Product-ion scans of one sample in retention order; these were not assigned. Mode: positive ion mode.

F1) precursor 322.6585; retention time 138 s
```text
(84.081 5)
(93.045 6)
(110.071 100)
(111.075 6)
(136.076 11)
(152.083 5)
(176.082 5)
(176.119 8)
(194.092 5)
(225.099 5)
(231.125 11)
```

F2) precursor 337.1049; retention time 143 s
```text
(84.082 8)
(93.047 8)
(110.072 100)
(119.048 6)
(120.055 5)
(120.082 5)
(129.101 5)
(131.002 7)
(136.076 19)
(158.093 4)
(162.065 6)
(166.060 5)
(167.098 4)
(176.120 14)
(195.089 6)
(225.100 6)
(249.149 6)
(337.107 6)
```

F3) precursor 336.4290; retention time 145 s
```text
(83.062 5)
(84.081 12)
(93.046 5)
(110.072 100)
(112.087 4)
(120.083 6)
(122.072 5)
(129.103 9)
(136.077 14)
(175.117 5)
(176.117 4)
(179.095 5)
(181.109 5)
(188.120 5)
(195.092 6)
(231.128 6)
(247.129 5)
(249.141 5)
```

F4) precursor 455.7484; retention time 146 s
```text
(70.066 36)
(98.061 39)
(126.055 67)
(129.103 40)
(147.077 30)
(167.119 32)
(186.125 31)
(195.114 42)
(244.131 100)
(283.179 68)
(284.179 14)
(312.182 43)
(312.684 19)
(360.707 43)
(361.208 17)
(380.232 68)
(381.232 15)
(409.233 18)
```

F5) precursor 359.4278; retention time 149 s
```text
(83.062 11)
(93.046 9)
(103.055 9)
(110.072 100)
(111.075 5)
(112.088 7)
(120.082 49)
(121.084 6)
(129.103 8)
(136.077 12)
(155.092 5)
(176.084 5)
(176.119 15)
(197.104 9)
(225.101 11)
(231.125 13)
(239.109 5)
(277.141 5)
```

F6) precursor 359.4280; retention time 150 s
```text
(84.083 4)
(93.045 10)
(103.055 7)
(110.072 100)
(111.074 6)
(120.082 40)
(129.103 7)
(136.078 8)
(166.061 4)
(176.120 6)
(194.095 5)
(197.106 6)
(225.102 5)
(231.126 16)
```

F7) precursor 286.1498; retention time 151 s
```text
(103.055 9)
(110.073 42)
(120.083 16)
(131.050 32)
(136.076 5)
(148.075 11)
(149.042 8)
(149.085 6)
(160.076 7)
(177.039 12)
(179.041 10)
(194.065 100)
(195.068 6)
(197.051 80)
(198.055 8)
(199.049 5)
(212.075 32)
(231.125 5)
```

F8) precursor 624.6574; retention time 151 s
```text
(129.103 7)
(157.098 15)
(185.093 6)
(226.120 6)
(244.131 10)
(540.009 11)
(622.034 100)
(623.036 18)
```

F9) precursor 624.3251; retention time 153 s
```text
(155.083 5)
(157.098 8)
(477.991 4)
(540.011 11)
(622.033 100)
```

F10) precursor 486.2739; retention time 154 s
```text
(70.066 32)
(98.061 11)
(110.072 17)
(126.057 20)
(127.088 100)
(128.091 13)
(129.103 33)
(155.082 79)
(156.085 11)
(186.125 17)
(195.113 21)
(244.132 28)
(245.132 10)
(252.141 11)
(283.180 52)
(293.165 10)
(380.235 57)
(477.285 24)
```

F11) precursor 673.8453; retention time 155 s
```text
(70.068 13)
(127.088 13)
(155.083 16)
(157.099 100)
(158.102 12)
(185.094 42)
(226.121 12)
(258.114 16)
(259.093 11)
(276.123 12)
(283.179 14)
(380.227 12)
(581.802 9)
(582.306 12)
(598.290 15)
(630.330 14)
(630.829 11)
(673.845 33)
```

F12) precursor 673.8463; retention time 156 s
```text
(70.065 37)
(127.089 31)
(155.083 23)
(157.099 100)
(185.094 52)
(186.127 15)
(226.123 38)
(244.132 33)
(258.114 15)
(283.181 23)
(323.175 15)
(380.200 15)
(380.230 20)
(565.314 15)
(581.800 16)
(598.292 18)
(662.365 16)
(673.843 37)
```

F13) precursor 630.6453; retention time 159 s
```text
(70.066 32)
(110.072 23)
(127.088 25)
(129.103 26)
(155.083 31)
(186.125 20)
(195.115 18)
(197.104 20)
(244.131 77)
(283.179 50)
(297.163 22)
(380.233 60)
(496.267 56)
(504.251 37)
(504.583 24)
(526.301 37)
(623.355 100)
(624.360 30)
```

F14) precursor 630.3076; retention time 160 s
```text
(70.066 46)
(110.072 33)
(126.055 22)
(127.087 30)
(129.103 37)
(155.082 34)
(186.124 28)
(195.113 25)
(214.131 25)
(244.131 83)
(283.178 64)
(380.231 72)
(496.265 72)
(504.248 31)
(504.582 25)
(526.299 40)
(623.353 100)
(624.356 34)
```

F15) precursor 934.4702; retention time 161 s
```text
(126.055 6)
(127.088 37)
(138.056 12)
(155.082 63)
(204.089 6)
(244.130 57)
(245.133 8)
(252.137 13)
(331.163 18)
(477.250 6)
(747.397 6)
(768.882 5)
(812.407 13)
(856.921 14)
(857.431 16)
(857.938 7)
(925.459 7)
(934.469 100)
```

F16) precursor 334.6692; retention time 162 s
```text
(84.080 13)
(91.053 5)
(93.045 6)
(110.070 100)
(111.068 7)
(120.079 17)
(129.101 13)
(136.073 30)
(176.116 8)
(179.090 5)
(185.107 6)
(197.099 5)
(207.082 6)
(209.100 6)
(225.100 5)
(231.120 8)
(258.097 6)
(301.682 6)
```

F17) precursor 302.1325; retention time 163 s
```text
(110.068 5)
(132.053 13)
(149.078 12)
(164.065 5)
(228.062 100)
(229.066 10)
```

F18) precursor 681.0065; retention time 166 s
```text
(70.063 44)
(98.056 21)
(126.049 37)
(127.081 72)
(129.097 47)
(155.075 100)
(167.112 20)
(186.117 22)
(195.106 29)
(198.116 16)
(226.110 45)
(244.120 26)
(252.125 34)
(266.103 20)
(283.131 38)
(283.166 30)
(380.214 43)
(477.263 19)
```

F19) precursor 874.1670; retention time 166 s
```text
(147.071 11)
(157.091 5)
(226.110 5)
(244.120 100)
(245.122 13)
(331.149 22)
(380.216 5)
(504.227 6)
(504.562 4)
(536.578 6)
(536.912 4)
(663.302 5)
(727.327 5)
(755.838 14)
(756.339 10)
(756.840 5)
(871.407 5)
(874.167 5)
```

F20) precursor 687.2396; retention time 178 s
```text
(86.089 6)
(133.049 18)
(136.064 100)
(137.067 9)
(231.042 8)
(248.067 27)
(249.139 83)
(250.141 15)
(251.081 16)
(277.131 56)
(278.134 11)
(279.074 31)
(393.106 5)
(411.116 26)
(412.119 6)
(440.180 5)
(555.198 7)
(687.239 8)
```

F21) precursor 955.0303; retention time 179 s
```text
(136.064 23)
(155.069 25)
(157.084 25)
(185.076 24)
(198.107 24)
(226.100 100)
(249.138 23)
(277.131 28)
(283.119 23)
(297.130 27)
(337.123 24)
(354.147 46)
(411.115 23)
(451.229 22)
(687.241 36)
(786.352 28)
(885.056 24)
(885.393 24)
```

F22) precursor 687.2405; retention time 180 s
```text
(70.060 59)
(115.076 35)
(127.076 26)
(129.092 25)
(136.064 84)
(141.091 21)
(155.068 34)
(157.084 49)
(198.107 32)
(213.104 23)
(226.099 100)
(248.067 22)
(249.139 67)
(277.131 36)
(283.117 33)
(297.130 21)
(323.144 23)
(354.147 36)
```

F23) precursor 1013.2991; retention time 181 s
```text
(70.060 19)
(115.077 17)
(157.085 17)
(198.109 20)
(226.102 100)
(244.111 22)
(283.158 19)
(297.135 27)
(337.124 21)
(341.156 23)
(354.151 50)
(380.201 19)
(451.230 35)
(804.117 21)
(972.773 33)
(973.110 43)
(973.441 37)
(973.779 22)
```

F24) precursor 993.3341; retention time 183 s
```text
(70.063 26)
(115.083 20)
(129.097 21)
(157.091 47)
(185.085 28)
(198.116 26)
(226.111 100)
(283.166 24)
(297.145 32)
(337.139 26)
(341.171 27)
(354.165 50)
(380.214 28)
(451.250 48)
(910.324 32)
(972.814 31)
(973.149 51)
(973.484 38)
```

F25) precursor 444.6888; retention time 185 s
```text
(86.096 5)
(88.039 5)
(115.050 10)
(119.049 6)
(133.060 18)
(136.075 100)
(137.079 9)
(157.060 18)
(167.044 5)
(174.087 11)
(185.055 19)
(202.081 69)
(203.084 8)
(231.060 7)
(233.091 5)
(249.159 8)
(320.122 11)
(365.144 14)
```

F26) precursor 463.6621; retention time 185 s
```text
(107.049 40)
(136.075 28)
(261.107 65)
(270.112 100)
(310.116 17)
(311.120 32)
(318.128 51)
(319.123 16)
(326.125 17)
(329.120 29)
(338.129 29)
(347.139 52)
(362.144 40)
(398.136 22)
(404.151 23)
(419.156 82)
(419.659 37)
(455.149 18)
```

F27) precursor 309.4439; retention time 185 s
```text
(86.097 6)
(91.053 6)
(107.049 100)
(108.053 10)
(110.071 8)
(119.047 5)
(136.075 22)
(137.079 5)
(147.044 7)
(152.997 6)
(210.018 8)
(261.105 7)
(270.112 16)
(283.107 8)
(288.064 8)
(289.050 6)
(305.119 10)
(306.079 8)
```

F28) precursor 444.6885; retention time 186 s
```text
(86.096 5)
(91.054 5)
(115.050 8)
(119.050 6)
(133.060 14)
(136.075 100)
(137.079 7)
(157.060 13)
(167.044 4)
(171.040 6)
(174.087 8)
(185.055 19)
(202.081 53)
(203.085 7)
(231.061 8)
(249.158 9)
(320.124 11)
(365.144 16)
```

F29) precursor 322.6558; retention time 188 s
```text
(93.044 5)
(110.071 100)
(112.086 6)
(129.101 5)
(131.003 8)
(136.074 14)
(152.082 7)
(167.050 5)
(176.115 8)
(179.097 5)
(197.105 5)
(199.038 5)
(221.104 5)
(228.979 9)
(231.123 7)
(232.142 5)
(246.032 24)
(248.029 8)
```

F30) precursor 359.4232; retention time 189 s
```text
(83.061 9)
(93.046 11)
(95.061 7)
(103.054 11)
(110.070 100)
(111.074 8)
(112.086 5)
(120.080 43)
(129.103 6)
(136.074 9)
(176.083 7)
(208.071 6)
(212.119 7)
(225.100 9)
(231.121 15)
(232.126 8)
(239.113 11)
(285.135 6)
```

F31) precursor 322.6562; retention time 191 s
```text
(83.059 5)
(84.043 5)
(84.081 6)
(108.058 6)
(110.071 100)
(111.074 10)
(119.049 6)
(129.103 7)
(136.074 15)
(136.929 14)
(165.054 6)
(176.118 14)
(202.108 8)
(221.137 6)
(225.102 8)
(228.979 9)
(231.121 13)
(239.112 12)
```

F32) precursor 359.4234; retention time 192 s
```text
(103.053 12)
(110.070 100)
(111.075 9)
(120.080 38)
(121.084 6)
(136.073 10)
(152.081 8)
(165.072 5)
(176.115 6)
(195.097 6)
(197.103 7)
(225.096 10)
(231.120 20)
(232.127 5)
(239.116 5)
(249.100 7)
```

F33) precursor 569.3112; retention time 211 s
```text
(70.066 9)
(129.100 5)
(211.143 6)
(279.142 5)
(569.311 100)
```

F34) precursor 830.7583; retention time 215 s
```text
(70.065 98)
(84.044 77)
(101.070 74)
(110.071 56)
(126.054 59)
(127.086 90)
(155.080 91)
(211.142 61)
(226.117 100)
(240.097 80)
(266.113 62)
(283.139 58)
(310.211 54)
(323.170 53)
(437.242 55)
(501.269 83)
(508.284 60)
(779.410 57)
```

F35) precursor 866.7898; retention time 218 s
```text
(70.065 66)
(84.045 63)
(101.070 74)
(110.071 80)
(126.054 57)
(127.086 80)
(155.081 100)
(183.149 66)
(211.143 96)
(226.117 93)
(437.241 63)
(501.270 100)
(501.776 61)
(613.825 60)
(747.060 56)
(779.072 72)
(779.408 76)
(779.747 68)
```

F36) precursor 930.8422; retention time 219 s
```text
(101.070 81)
(110.071 53)
(127.086 98)
(155.081 92)
(183.149 62)
(211.143 85)
(226.118 100)
(240.096 59)
(310.211 68)
(437.239 66)
(455.176 64)
(501.271 96)
(501.772 57)
(699.244 73)
(747.061 54)
(779.074 78)
(779.413 95)
(779.746 61)
```

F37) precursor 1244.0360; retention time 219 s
```text
(226.117 32)
(283.139 13)
(398.202 100)
(399.206 18)
(453.208 7)
(468.219 6)
(569.265 14)
(582.245 10)
(640.302 30)
(641.306 11)
(680.249 6)
(697.275 14)
(698.279 6)
(753.382 8)
(796.347 9)
(1050.555 14)
(1051.553 8)
(1137.587 7)
```

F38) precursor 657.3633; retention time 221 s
```text
(70.065 12)
(110.072 8)
(126.053 6)
(127.084 6)
(173.090 7)
(195.109 7)
(230.109 6)
(435.902 5)
(524.291 6)
(649.326 6)
(657.363 100)
```

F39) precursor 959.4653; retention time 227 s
```text
(86.096 5)
(143.118 7)
(179.031 6)
(183.150 28)
(185.093 5)
(186.074 7)
(189.123 5)
(204.085 9)
(211.143 25)
(274.091 7)
(286.174 100)
(287.176 18)
(385.238 12)
(531.218 6)
(694.284 6)
(795.334 5)
(858.892 8)
(906.893 11)
```

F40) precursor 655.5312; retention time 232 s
```text
(88.039 7)
(110.072 18)
(133.062 23)
(136.075 100)
(137.079 11)
(213.049 9)
(227.063 6)
(231.059 7)
(233.090 6)
(248.087 12)
(249.155 7)
(251.104 10)
(258.097 10)
(275.124 13)
(279.092 5)
(302.149 6)
(466.225 8)
(588.772 7)
```

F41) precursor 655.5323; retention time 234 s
```text
(87.055 8)
(91.053 11)
(110.071 20)
(119.045 6)
(120.078 10)
(133.058 17)
(136.074 100)
(199.178 8)
(213.048 7)
(231.060 7)
(247.129 6)
(248.085 12)
(258.100 10)
(275.124 15)
(344.158 6)
(457.704 6)
(466.723 7)
(588.780 9)
```

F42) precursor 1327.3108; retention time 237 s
```text
(136.075 21)
(226.117 20)
(420.188 18)
(517.238 18)
(758.371 49)
(758.874 32)
(856.435 91)
(856.933 100)
(857.433 42)
(927.419 38)
(928.433 23)
(1033.510 24)
(1034.014 19)
(1034.512 20)
(1220.103 35)
(1220.605 37)
(1221.116 29)
(1327.304 21)
```

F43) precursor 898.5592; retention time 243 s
```text
(136.074 19)
(213.157 18)
(284.161 15)
(286.175 55)
(383.225 36)
(385.243 19)
(401.238 46)
(415.253 15)
(486.327 18)
(496.311 44)
(500.307 17)
(514.320 78)
(515.325 30)
(577.366 18)
(595.376 27)
(613.387 100)
(614.390 36)
(898.556 20)
```

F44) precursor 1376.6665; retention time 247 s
```text
(267.133 18)
(758.376 53)
(758.876 46)
(759.378 22)
(842.940 15)
(856.435 100)
(856.936 96)
(857.438 44)
(857.939 17)
(1033.511 26)
(1034.014 27)
(1034.514 16)
(1074.486 25)
(1220.108 32)
(1220.614 43)
(1221.113 30)
(1221.611 18)
(1376.664 43)
```

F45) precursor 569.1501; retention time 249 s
```text
(128.985 100)
(130.981 4)
(167.085 11)
(296.070 27)
(297.073 5)
```

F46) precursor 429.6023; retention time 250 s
```text
(145.957 5)
(152.062 13)
(152.996 10)
(165.070 16)
(166.077 6)
(167.085 100)
(168.088 16)
(171.007 5)
(176.939 13)
(194.949 5)
(233.942 8)
(250.946 5)
(251.953 6)
```

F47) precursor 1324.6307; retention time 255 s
```text
(136.076 44)
(226.119 48)
(265.116 39)
(267.133 69)
(292.129 33)
(355.160 100)
(389.182 72)
(517.237 32)
(558.256 31)
(565.295 40)
(680.325 30)
(728.360 34)
(778.383 58)
(778.885 38)
(955.465 31)
(1074.486 56)
(1075.486 32)
(1142.562 42)
```

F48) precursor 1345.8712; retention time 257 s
```text
(120.080 19)
(136.076 55)
(166.084 21)
(211.145 18)
(226.118 46)
(237.124 16)
(265.116 41)
(267.134 100)
(292.129 19)
(355.158 57)
(389.183 38)
(393.175 16)
(430.195 20)
(517.235 21)
(614.291 19)
(1074.482 33)
(1075.490 17)
(1345.861 33)
```

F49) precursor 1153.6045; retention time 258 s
```text
(120.081 5)
(126.054 6)
(195.111 6)
(279.132 100)
(280.135 12)
(544.276 9)
(662.360 7)
(710.887 5)
(835.432 10)
(837.445 5)
(875.962 5)
(885.472 5)
(933.986 6)
(934.485 5)
(983.021 7)
(1079.570 9)
(1080.068 6)
(1080.570 6)
```

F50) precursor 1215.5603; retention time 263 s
```text
(136.075 67)
(183.149 41)
(211.144 30)
(226.117 83)
(265.118 33)
(267.133 100)
(292.128 39)
(355.159 99)
(374.205 40)
(389.180 93)
(430.196 35)
(565.294 43)
(614.289 60)
(615.296 29)
(728.356 50)
(1033.441 42)
(1074.491 40)
(1075.484 35)
```

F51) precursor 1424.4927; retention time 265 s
```text
(244.127 5)
(341.179 20)
(438.232 41)
(439.237 11)
(535.284 29)
(536.290 8)
(632.337 100)
(633.340 32)
(634.342 7)
(729.388 8)
(779.404 10)
(1259.325 4)
```

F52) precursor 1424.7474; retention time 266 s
```text
(244.128 6)
(264.169 5)
(341.181 16)
(438.232 41)
(439.235 12)
(535.284 33)
(536.286 10)
(632.336 100)
(633.339 35)
(634.344 9)
(729.388 14)
(730.390 7)
(779.406 7)
(1258.994 6)
(1259.324 4)
```

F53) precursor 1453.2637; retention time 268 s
```text
(341.181 6)
(420.222 6)
(438.233 26)
(439.236 7)
(535.285 44)
(536.288 17)
(614.326 15)
(615.328 7)
(632.337 30)
(633.340 14)
(729.389 100)
(730.392 54)
(731.394 16)
(876.457 12)
(877.459 7)
(1259.330 8)
(1259.663 9)
(1259.998 7)
```

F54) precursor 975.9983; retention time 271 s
```text
(70.065 58)
(120.080 100)
(126.054 64)
(136.075 81)
(155.081 47)
(195.113 67)
(212.102 47)
(302.148 54)
(323.166 44)
(438.230 54)
(535.293 49)
(714.380 79)
(714.876 60)
(715.381 42)
(825.419 67)
(875.454 80)
(875.962 80)
(876.460 55)
```

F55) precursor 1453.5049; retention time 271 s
```text
(226.117 7)
(341.181 7)
(420.223 7)
(438.232 35)
(439.235 8)
(535.286 51)
(536.288 18)
(614.326 15)
(615.328 7)
(632.337 30)
(633.341 14)
(729.389 100)
(730.392 58)
(731.395 16)
(876.460 12)
(877.459 7)
(1259.330 7)
(1259.659 8)
```

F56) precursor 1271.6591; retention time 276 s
```text
(126.054 23)
(195.112 25)
(438.233 42)
(535.285 53)
(632.337 30)
(696.366 84)
(697.369 31)
(729.388 100)
(730.392 34)
(1018.533 28)
(1024.522 34)
(1056.882 33)
(1057.216 27)
(1121.249 49)
(1121.583 87)
(1121.919 88)
(1122.254 60)
(1122.585 31)
```

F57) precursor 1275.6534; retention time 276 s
```text
(126.054 35)
(195.111 41)
(535.287 40)
(696.368 94)
(697.373 44)
(729.388 70)
(730.388 28)
(1024.526 29)
(1056.881 34)
(1057.218 35)
(1057.551 33)
(1121.249 36)
(1121.585 91)
(1121.918 100)
(1122.254 85)
(1122.590 63)
(1122.917 30)
(1275.650 35)
```

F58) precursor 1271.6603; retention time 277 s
```text
(126.055 33)
(195.112 40)
(438.235 48)
(535.285 59)
(632.337 37)
(696.367 96)
(697.371 38)
(729.389 100)
(730.390 44)
(1018.533 35)
(1024.523 40)
(1056.884 36)
(1057.219 28)
(1121.250 50)
(1121.587 92)
(1121.917 90)
(1122.252 59)
(1122.588 31)
```

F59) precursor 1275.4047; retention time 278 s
```text
(195.112 32)
(261.122 33)
(438.234 37)
(535.284 44)
(632.336 31)
(696.369 82)
(697.375 45)
(729.391 62)
(730.396 31)
(1024.524 33)
(1056.881 28)
(1057.222 38)
(1121.249 29)
(1121.586 97)
(1121.919 100)
(1122.254 88)
(1122.585 51)
(1275.399 33)
```

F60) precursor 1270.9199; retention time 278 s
```text
(126.054 24)
(195.112 32)
(438.232 60)
(535.285 61)
(536.288 26)
(614.326 27)
(632.338 36)
(696.369 86)
(697.372 33)
(729.389 100)
(730.391 52)
(1018.533 26)
(1024.527 31)
(1121.250 26)
(1121.585 71)
(1121.917 66)
(1122.253 49)
(1122.588 28)
```

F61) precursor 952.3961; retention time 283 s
```text
(86.097 19)
(110.070 15)
(120.080 56)
(129.101 12)
(136.075 100)
(137.079 7)
(159.090 12)
(199.179 7)
(201.122 9)
(212.103 13)
(279.097 7)
(297.191 8)
(325.185 7)
(612.782 7)
(718.331 9)
(774.871 9)
(789.913 7)
(790.414 8)
```

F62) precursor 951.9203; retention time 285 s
```text
(86.096 15)
(91.054 6)
(110.071 21)
(120.080 45)
(129.102 10)
(136.075 100)
(137.078 8)
(159.090 8)
(199.179 8)
(201.122 10)
(212.102 15)
(279.096 6)
(297.192 13)
(325.187 8)
(718.327 11)
(733.369 8)
(774.871 8)
(789.910 8)
```

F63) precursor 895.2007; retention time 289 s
```text
(86.096 14)
(91.054 6)
(110.071 15)
(119.049 8)
(120.080 51)
(129.101 11)
(130.065 6)
(136.075 100)
(137.079 11)
(159.090 13)
(187.107 6)
(201.123 7)
(212.101 9)
(278.112 6)
(733.370 12)
(733.875 11)
(789.914 9)
(790.412 9)
```

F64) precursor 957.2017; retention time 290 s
```text
(86.096 12)
(110.071 16)
(119.049 7)
(120.080 54)
(129.101 13)
(130.065 8)
(136.075 100)
(137.079 9)
(159.092 16)
(201.122 10)
(212.101 11)
(250.117 5)
(278.112 5)
(297.192 7)
(733.374 11)
(733.874 9)
(789.915 14)
(790.416 14)
```

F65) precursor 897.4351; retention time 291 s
```text
(86.096 15)
(110.070 10)
(119.049 7)
(120.080 57)
(129.101 15)
(136.075 100)
(137.078 10)
(159.091 16)
(201.123 9)
(212.103 11)
(226.118 7)
(278.111 8)
(596.815 6)
(733.372 17)
(733.870 13)
(734.372 8)
(789.911 17)
(790.414 15)
```

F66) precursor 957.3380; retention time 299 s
```text
(86.096 14)
(110.071 17)
(120.080 66)
(121.083 7)
(129.102 11)
(130.064 13)
(136.075 100)
(137.078 8)
(159.090 22)
(201.123 9)
(212.103 10)
(226.118 11)
(257.091 6)
(274.116 6)
(733.371 8)
(733.877 8)
(789.914 11)
(790.419 9)
```

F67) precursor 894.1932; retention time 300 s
```text
(86.096 14)
(110.071 12)
(120.080 56)
(121.084 7)
(129.102 11)
(130.065 11)
(136.075 100)
(137.078 10)
(159.089 19)
(201.122 11)
(212.103 9)
(250.118 6)
(733.368 9)
(733.876 8)
(734.377 6)
(789.913 9)
(790.412 10)
(790.915 6)
```

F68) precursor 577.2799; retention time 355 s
```text
(142.938 21)
(311.126 100)
(312.129 15)
(313.122 5)
```

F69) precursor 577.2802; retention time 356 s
```text
(142.938 28)
(311.126 100)
(312.129 16)
(313.124 6)
```

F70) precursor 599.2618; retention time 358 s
```text
(142.938 15)
(311.126 100)
(312.129 16)
(313.126 6)
(599.265 5)
```

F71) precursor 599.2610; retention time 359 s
```text
(142.938 18)
(311.125 100)
(312.129 18)
(313.123 9)
(599.264 8)
```

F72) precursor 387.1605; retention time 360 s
```text
(136.921 100)
(138.918 6)
(154.932 50)
(172.942 37)
(190.953 26)
(243.161 4)
(305.108 18)
(308.857 4)
(323.117 21)
(341.129 33)
(359.139 10)
```

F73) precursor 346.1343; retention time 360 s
```text
(136.921 100)
(154.932 61)
(156.921 4)
(172.943 30)
(190.954 24)
(192.879 4)
(243.161 6)
(261.175 5)
(305.108 6)
(323.117 5)
(341.127 7)
```

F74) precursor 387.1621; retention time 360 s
```text
(136.921 100)
(138.917 6)
(154.931 70)
(172.942 57)
(190.952 22)
(192.878 4)
(290.848 4)
(305.109 19)
(323.117 14)
(341.130 25)
(359.136 7)
```

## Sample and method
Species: Homo sapiens
Mass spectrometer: maXis
Study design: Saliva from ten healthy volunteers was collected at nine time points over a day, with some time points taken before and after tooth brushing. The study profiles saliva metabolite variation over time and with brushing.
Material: saliva
Extract: methanol
Time: time point 9
Treatment: after tooth brushing
Project: SEED - Saliva Metabolomics
Tags: SEED, Saliva
